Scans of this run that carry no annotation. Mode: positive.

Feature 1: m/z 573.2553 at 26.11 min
1. 129.099(2%)
2. 161.068(1%)
3. 205.105(1%)
4. 253.128(2%)
5. 271.116(3%)
6. 272.033(1%)
7. 275.140(1%)
8. 281.109(3%)
9. 303.372(1%)
10. 309.158(1%)
11. 311.180(1%)
12. 343.136(18%)
13. 344.142(4%)
14. 344.195(2%)
15. 344.331(1%)
16. 344.893(1%)
17. 413.162(1%)
18. 465.255(1%)
19. 485.194(1%)
20. 487.114(2%)
21. 501.236(10%)
22. 501.747(1%)
23. 502.229(2%)
24. 503.248(2%)
25. 504.603(1%)
26. 573.255(100%)

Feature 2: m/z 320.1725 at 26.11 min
1. 100.047(100%)
2. 106.972(32%)
3. 109.863(8%)
4. 125.063(39%)
5. 133.149(8%)
6. 140.097(5%)
7. 140.967(21%)
8. 142.958(8%)
9. 153.175(5%)
10. 171.866(14%)
11. 171.909(6%)
12. 176.917(45%)
13. 186.915(6%)
14. 196.154(5%)
15. 198.936(18%)
16. 205.043(8%)
17. 220.913(35%)
18. 224.165(5%)
19. 241.974(6%)
20. 261.729(6%)
21. 266.988(5%)
22. 268.829(11%)
23. 268.975(6%)
24. 286.890(23%)
25. 305.874(5%)

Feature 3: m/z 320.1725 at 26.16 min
1. 100.048(100%)
2. 100.989(43%)
3. 114.878(21%)
4. 140.954(22%)
5. 141.010(5%)
6. 149.055(5%)
7. 154.028(12%)
8. 166.946(6%)
9. 168.093(28%)
10. 184.897(30%)
11. 185.102(37%)
12. 200.852(4%)
13. 213.883(6%)
14. 229.878(11%)
15. 246.100(8%)
16. 249.872(9%)
17. 277.024(5%)
18. 303.753(5%)

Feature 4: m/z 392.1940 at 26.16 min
1. 100.048(100%)
2. 100.126(9%)
3. 109.102(15%)
4. 131.073(8%)
5. 133.063(6%)
6. 140.067(6%)
7. 146.985(6%)
8. 149.009(6%)
9. 171.128(18%)
10. 187.068(7%)
11. 201.903(9%)
12. 202.778(4%)
13. 221.141(15%)
14. 228.888(15%)
15. 232.881(22%)
16. 248.970(10%)
17. 273.115(22%)
18. 279.000(5%)
19. 309.918(9%)
20. 310.871(13%)
21. 372.889(28%)

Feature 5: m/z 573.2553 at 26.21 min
1. 181.079(3%)
2. 253.108(6%)
3. 271.117(3%)
4. 319.117(2%)
5. 322.151(1%)
6. 343.138(36%)
7. 344.141(6%)
8. 345.315(2%)
9. 346.147(2%)
10. 378.195(2%)
11. 457.206(2%)
12. 485.182(2%)
13. 487.216(3%)
14. 501.230(9%)
15. 501.387(2%)
16. 531.897(2%)
17. 573.255(100%)

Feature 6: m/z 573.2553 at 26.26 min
1. 254.108(3%)
2. 316.091(3%)
3. 325.126(2%)
4. 343.138(50%)
5. 344.141(7%)
6. 345.143(3%)
7. 378.150(2%)
8. 485.194(3%)
9. 501.227(11%)
10. 502.242(5%)
11. 573.255(100%)

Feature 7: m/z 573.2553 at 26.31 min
1. 124.045(2%)
2. 167.025(2%)
3. 181.086(4%)
4. 217.155(3%)
5. 237.110(2%)
6. 238.160(3%)
7. 253.100(2%)
8. 254.113(1%)
9. 265.191(3%)
10. 271.117(6%)
11. 272.127(1%)
12. 289.114(2%)
13. 301.164(1%)
14. 325.134(1%)
15. 326.122(3%)
16. 342.805(2%)
17. 343.138(22%)
18. 344.136(3%)
19. 350.155(3%)
20. 429.196(2%)
21. 430.229(1%)
22. 457.209(2%)
23. 501.232(10%)
24. 502.242(5%)
25. 503.241(1%)
26. 515.183(2%)
27. 569.540(1%)
28. 573.252(100%)

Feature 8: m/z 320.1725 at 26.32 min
1. 100.047(100%)
2. 100.122(8%)
3. 100.880(4%)
4. 100.937(4%)
5. 101.043(15%)
6. 110.968(13%)
7. 117.099(30%)
8. 124.031(40%)
9. 129.029(19%)
10. 143.032(41%)
11. 162.077(25%)
12. 176.115(6%)
13. 184.898(14%)
14. 189.053(21%)
15. 197.848(4%)
16. 198.077(6%)
17. 198.110(4%)
18. 198.938(16%)
19. 202.920(14%)
20. 203.096(4%)
21. 204.968(4%)
22. 205.107(30%)
23. 205.830(5%)
24. 232.845(4%)
25. 262.888(4%)
26. 268.202(12%)
27. 278.178(20%)
28. 317.876(5%)

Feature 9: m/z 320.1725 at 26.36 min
1. 100.047(100%)
2. 120.082(14%)
3. 123.015(4%)
4. 125.070(18%)
5. 128.949(11%)
6. 131.931(7%)
7. 164.030(5%)
8. 165.826(7%)
9. 177.907(14%)
10. 188.000(5%)
11. 198.983(23%)
12. 199.056(12%)
13. 212.860(13%)
14. 213.890(4%)
15. 271.874(4%)
16. 275.017(4%)
17. 288.798(5%)
18. 305.977(5%)

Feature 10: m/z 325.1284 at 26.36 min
1. 107.085(6%)
2. 121.097(8%)
3. 121.128(6%)
4. 126.872(35%)
5. 129.063(12%)
6. 131.080(11%)
7. 140.918(34%)
8. 150.907(30%)
9. 158.997(23%)
10. 161.890(23%)
11. 176.889(6%)
12. 197.096(4%)
13. 202.910(100%)
14. 204.895(6%)
15. 245.763(4%)
16. 262.080(4%)
17. 273.274(4%)
18. 285.182(4%)

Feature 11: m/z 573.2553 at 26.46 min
1. 183.083(4%)
2. 271.120(19%)
3. 343.139(56%)
4. 344.141(8%)
5. 485.192(8%)
6. 486.197(5%)
7. 501.232(24%)
8. 502.231(8%)
9. 573.256(100%)

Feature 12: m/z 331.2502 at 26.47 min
1. 105.067(26%)
2. 107.086(28%)
3. 107.117(8%)
4. 108.087(31%)
5. 109.064(100%)
6. 109.103(54%)
7. 111.081(18%)
8. 117.064(11%)
9. 119.087(38%)
10. 121.109(23%)
11. 122.850(6%)
12. 123.079(44%)
13. 124.958(33%)
14. 129.074(20%)
15. 131.080(55%)
16. 132.137(6%)
17. 143.085(26%)
18. 154.075(25%)
19. 159.115(21%)
20. 159.154(8%)
21. 162.986(22%)
22. 176.911(9%)
23. 196.975(7%)
24. 198.881(13%)
25. 204.076(11%)
26. 210.887(14%)
27. 277.718(6%)

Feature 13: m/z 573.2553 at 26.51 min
1. 179.049(4%)
2. 211.086(3%)
3. 271.112(5%)
4. 273.113(3%)
5. 287.139(3%)
6. 313.112(2%)
7. 343.137(37%)
8. 344.136(2%)
9. 429.216(2%)
10. 501.237(19%)
11. 502.226(4%)
12. 535.142(2%)
13. 573.256(100%)

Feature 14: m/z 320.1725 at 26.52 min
1. 100.049(75%)
2. 101.047(17%)
3. 105.065(32%)
4. 109.066(5%)
5. 125.064(100%)
6. 125.137(7%)
7. 140.970(9%)
8. 141.939(5%)
9. 144.965(10%)
10. 176.948(10%)
11. 211.045(9%)
12. 212.862(9%)
13. 215.870(5%)
14. 220.935(6%)
15. 222.256(9%)
16. 244.871(17%)
17. 255.056(6%)
18. 289.130(13%)
19. 302.181(7%)

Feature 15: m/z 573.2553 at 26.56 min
1. 117.060(1%)
2. 209.045(2%)
3. 222.119(2%)
4. 253.106(4%)
5. 271.115(4%)
6. 340.712(3%)
7. 341.108(2%)
8. 343.141(31%)
9. 344.140(6%)
10. 345.151(2%)
11. 454.178(3%)
12. 486.202(1%)
13. 501.233(26%)
14. 502.224(2%)
15. 503.470(2%)
16. 571.398(1%)
17. 573.256(100%)

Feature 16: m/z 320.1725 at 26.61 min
1. 100.048(100%)
2. 101.047(35%)
3. 103.910(5%)
4. 107.083(15%)
5. 121.096(19%)
6. 138.097(28%)
7. 138.168(6%)
8. 140.959(16%)
9. 151.974(5%)
10. 174.970(4%)
11. 178.937(4%)
12. 198.936(89%)
13. 199.101(5%)
14. 202.910(19%)
15. 204.100(9%)
16. 204.926(8%)
17. 207.971(5%)
18. 214.831(27%)
19. 221.124(36%)
20. 221.177(9%)
21. 257.946(4%)
22. 279.310(5%)

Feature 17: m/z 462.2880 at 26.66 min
1. 105.073(61%)
2. 107.085(81%)
3. 109.104(68%)
4. 113.032(73%)
5. 119.088(79%)
6. 121.093(41%)
7. 129.057(39%)
8. 131.087(43%)
9. 143.088(84%)
10. 147.116(58%)
11. 155.086(75%)
12. 157.102(98%)
13. 161.116(52%)
14. 171.113(48%)
15. 173.134(49%)
16. 188.156(55%)
17. 192.092(42%)
18. 196.121(44%)
19. 197.121(36%)
20. 199.142(38%)
21. 201.119(64%)
22. 201.147(43%)
23. 213.168(100%)
24. 229.104(44%)
25. 248.149(60%)
26. 267.182(44%)
27. 291.209(38%)
28. 297.191(51%)

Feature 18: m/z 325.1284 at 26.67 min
1. 120.040(9%)
2. 129.064(25%)
3. 134.951(13%)
4. 146.947(6%)
5. 150.905(19%)
6. 152.976(5%)
7. 166.967(49%)
8. 167.043(12%)
9. 177.036(13%)
10. 177.951(100%)
11. 178.111(9%)
12. 180.897(44%)
13. 188.110(87%)
14. 202.077(9%)
15. 202.919(13%)
16. 206.064(32%)
17. 206.115(9%)
18. 224.091(75%)
19. 232.756(16%)
20. 262.889(27%)

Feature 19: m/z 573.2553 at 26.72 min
1. 123.042(4%)
2. 142.943(3%)
3. 212.114(2%)
4. 245.101(1%)
5. 253.099(2%)
6. 271.117(9%)
7. 307.100(3%)
8. 316.095(3%)
9. 325.129(3%)
10. 337.247(3%)
11. 343.137(25%)
12. 344.039(1%)
13. 344.138(7%)
14. 344.195(1%)
15. 346.880(2%)
16. 394.749(2%)
17. 441.165(2%)
18. 472.207(1%)
19. 485.202(3%)
20. 487.194(2%)
21. 501.236(14%)
22. 502.237(4%)
23. 502.785(1%)
24. 504.852(2%)
25. 518.230(1%)
26. 571.682(1%)
27. 573.257(100%)

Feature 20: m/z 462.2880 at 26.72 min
1. 105.071(31%)
2. 107.087(100%)
3. 117.075(55%)
4. 121.102(35%)
5. 129.069(86%)
6. 131.088(74%)
7. 133.102(27%)
8. 142.082(35%)
9. 143.083(46%)
10. 144.084(27%)
11. 147.119(26%)
12. 152.082(43%)
13. 157.101(28%)
14. 161.128(28%)
15. 163.147(39%)
16. 181.100(43%)
17. 186.129(54%)
18. 198.140(29%)
19. 207.116(85%)
20. 213.159(67%)
21. 222.140(26%)
22. 227.143(30%)
23. 240.192(37%)
24. 255.163(32%)
25. 285.777(40%)
26. 293.201(60%)
27. 295.226(49%)
28. 328.197(32%)

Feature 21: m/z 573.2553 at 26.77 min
1. 142.069(1%)
2. 179.106(1%)
3. 199.146(2%)
4. 252.091(2%)
5. 253.094(1%)
6. 255.147(4%)
7. 271.108(1%)
8. 282.074(1%)
9. 325.125(2%)
10. 343.136(22%)
11. 343.389(1%)
12. 344.140(7%)
13. 345.150(2%)
14. 485.202(5%)
15. 501.240(9%)
16. 501.655(1%)
17. 501.825(1%)
18. 502.237(4%)
19. 502.463(2%)
20. 506.336(2%)
21. 573.253(100%)

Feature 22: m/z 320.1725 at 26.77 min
1. 100.048(57%)
2. 101.048(100%)
3. 109.063(44%)
4. 112.989(18%)
5. 120.026(18%)
6. 125.057(36%)
7. 126.049(15%)
8. 132.901(11%)
9. 135.970(58%)
10. 140.960(30%)
11. 141.914(65%)
12. 146.129(6%)
13. 153.070(6%)
14. 154.086(24%)
15. 156.088(47%)
16. 165.132(26%)
17. 182.096(9%)
18. 202.905(19%)
19. 208.087(23%)
20. 208.905(16%)
21. 220.919(50%)
22. 273.729(6%)
23. 281.245(11%)
24. 284.911(5%)

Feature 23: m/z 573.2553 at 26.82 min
1. 253.107(8%)
2. 271.112(6%)
3. 272.115(6%)
4. 280.053(2%)
5. 341.127(2%)
6. 343.140(43%)
7. 343.380(2%)
8. 344.133(5%)
9. 367.099(2%)
10. 391.740(2%)
11. 429.213(3%)
12. 454.242(5%)
13. 457.235(2%)
14. 501.233(27%)
15. 502.239(2%)
16. 559.179(5%)
17. 573.254(100%)

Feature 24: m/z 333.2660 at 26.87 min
1. 102.994(12%)
2. 103.054(24%)
3. 105.071(51%)
4. 106.072(15%)
5. 107.086(100%)
6. 108.092(12%)
7. 109.103(62%)
8. 112.969(24%)
9. 116.054(6%)
10. 117.076(11%)
11. 119.086(49%)
12. 121.101(28%)
13. 129.071(28%)
14. 131.087(55%)
15. 133.107(12%)
16. 135.082(6%)
17. 137.094(23%)
18. 143.080(7%)
19. 145.105(28%)
20. 146.101(9%)
21. 149.091(9%)
22. 151.146(17%)
23. 152.905(11%)
24. 157.103(9%)
25. 202.917(8%)
26. 210.111(16%)
27. 232.882(14%)
28. 326.766(12%)

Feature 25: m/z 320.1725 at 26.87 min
1. 100.007(14%)
2. 100.048(100%)
3. 101.061(52%)
4. 113.059(37%)
5. 114.947(26%)
6. 125.061(51%)
7. 126.013(16%)
8. 144.873(5%)
9. 147.125(11%)
10. 160.962(22%)
11. 162.911(5%)
12. 171.070(19%)
13. 171.159(5%)
14. 172.133(9%)
15. 177.144(9%)
16. 189.040(13%)
17. 189.068(7%)
18. 202.907(45%)
19. 219.273(6%)
20. 220.919(93%)
21. 243.081(28%)
22. 250.245(5%)
23. 264.133(17%)
24. 274.832(16%)
25. 298.867(6%)

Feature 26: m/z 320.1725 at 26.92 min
1. 100.050(100%)
2. 101.057(50%)
3. 108.089(14%)
4. 117.066(17%)
5. 135.087(26%)
6. 149.100(12%)
7. 150.086(23%)
8. 150.117(10%)
9. 171.066(13%)
10. 204.070(5%)
11. 204.895(13%)
12. 234.926(12%)

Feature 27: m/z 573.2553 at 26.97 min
1. 112.073(4%)
2. 122.038(2%)
3. 136.058(3%)
4. 137.053(1%)
5. 140.068(3%)
6. 181.048(6%)
7. 197.887(2%)
8. 209.078(2%)
9. 241.000(2%)
10. 255.120(2%)
11. 271.117(7%)
12. 272.131(2%)
13. 281.165(2%)
14. 343.139(35%)
15. 344.147(6%)
16. 345.694(2%)
17. 440.034(2%)
18. 457.219(4%)
19. 485.201(7%)
20. 501.243(10%)
21. 573.255(100%)

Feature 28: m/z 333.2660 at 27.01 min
1. 105.070(49%)
2. 107.087(100%)
3. 108.086(9%)
4. 109.065(6%)
5. 109.101(86%)
6. 113.090(6%)
7. 116.058(8%)
8. 117.069(28%)
9. 119.085(45%)
10. 120.089(9%)
11. 121.069(11%)
12. 121.103(30%)
13. 122.104(25%)
14. 123.116(11%)
15. 129.068(15%)
16. 130.080(6%)
17. 131.085(39%)
18. 133.100(18%)
19. 135.118(15%)
20. 145.102(19%)
21. 146.096(6%)
22. 147.114(13%)
23. 149.133(6%)
24. 151.105(6%)
25. 161.130(10%)
26. 169.063(8%)
27. 173.135(7%)
28. 214.868(5%)

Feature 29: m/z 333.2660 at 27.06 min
1. 105.072(69%)
2. 107.052(13%)
3. 107.085(85%)
4. 109.065(16%)
5. 109.103(100%)
6. 110.105(17%)
7. 111.045(7%)
8. 111.080(23%)
9. 115.052(19%)
10. 117.069(41%)
11. 118.072(6%)
12. 119.085(35%)
13. 121.103(63%)
14. 122.104(15%)
15. 123.114(22%)
16. 125.099(14%)
17. 129.071(7%)
18. 131.085(18%)
19. 133.103(10%)
20. 135.123(25%)
21. 137.093(10%)
22. 145.106(17%)
23. 146.109(6%)
24. 147.119(9%)
25. 155.086(7%)
26. 160.119(11%)
27. 161.130(7%)
28. 163.160(6%)

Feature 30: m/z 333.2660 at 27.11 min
1. 105.070(79%)
2. 106.075(8%)
3. 107.086(100%)
4. 108.091(5%)
5. 109.065(4%)
6. 109.102(78%)
7. 110.106(8%)
8. 111.079(12%)
9. 117.070(17%)
10. 119.086(33%)
11. 120.090(7%)
12. 121.102(22%)
13. 123.082(11%)
14. 123.114(16%)
15. 126.100(4%)
16. 131.086(21%)
17. 132.088(7%)
18. 133.101(15%)
19. 135.118(21%)
20. 138.093(4%)
21. 145.101(21%)
22. 147.117(8%)
23. 150.083(4%)
24. 159.121(6%)

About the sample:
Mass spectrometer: 6530 QTOF
Run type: blank
Study: sildenafil 5 species in vitro 4 hours data.
Repository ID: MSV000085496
